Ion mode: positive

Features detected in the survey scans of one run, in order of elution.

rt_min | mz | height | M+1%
4.68 | 280.051 | 2.6e1 | -
4.68 | 303.035 | 5.6e1 | -
4.68 | 540.203 | 5.2e1 | -
4.68 | 313.124 | 4.2e1 | -
4.68 | 289.977 | 3.9e1 | -
4.68 | 351.972 | 3.0e1 | -
4.69 | 545.159 | 3.7e1 | -
4.69 | 332.012 | 2.9e1 | -
4.71 | 565.123 | 2.3e1 | -
4.72 | 141.961 | 3.1e1 | -
4.73 | 448.073 | 4.2e1 | -
4.74 | 130.012 | 1.6e1 | -
4.74 | 102.018 | 2.0e1 | -
4.75 | 625.128 | 5.8e1 | -
4.76 | 344.233 | 4.5e1 | -
4.77 | 186.953 | 3.0e1 | -
4.77 | 111.985 | 1.7e1 | -
4.78 | 801.159 | 6.8e1 | -
4.78 | 130.970 | 5.1e1 | -
4.78 | 578.126 | 3.9e1 | -
4.79 | 787.133 | 2.6e1 | -
4.79 | 141.964 | 3.7e1 | -
4.80 | 111.023 | 3.6e1 | -
4.81 | 385.103 | 1.3e1 | -
4.82 | 503.160 | 2.4e1 | -
4.83 | 758.295 | 3.5e1 | -
4.84 | 165.051 | 5.4e1 | -
4.84 | 624.242 | 3.9e1 | -
4.84 | 428.046 | 3.5e1 | -
4.85 | 823.139 | 8.6e1 | -
4.85 | 854.067 | 5.8e1 | -
4.85 | 1602.284 | 5.6e1 | -
4.85 | 855.064 | 8.2e1 | 40
4.85 | 1572.283 | 6.6e1 | -
4.85 | 195.062 | 5.8e1 | -
4.85 | 1625.187 | 5.4e1 | -
4.85 | 806.154 | 5.0e1 | -
4.86 | 1263.208 | 6.4e1 | 62
4.86 | 565.128 | 3.2e1 | -
4.87 | 824.060 | 8.2e1 | -
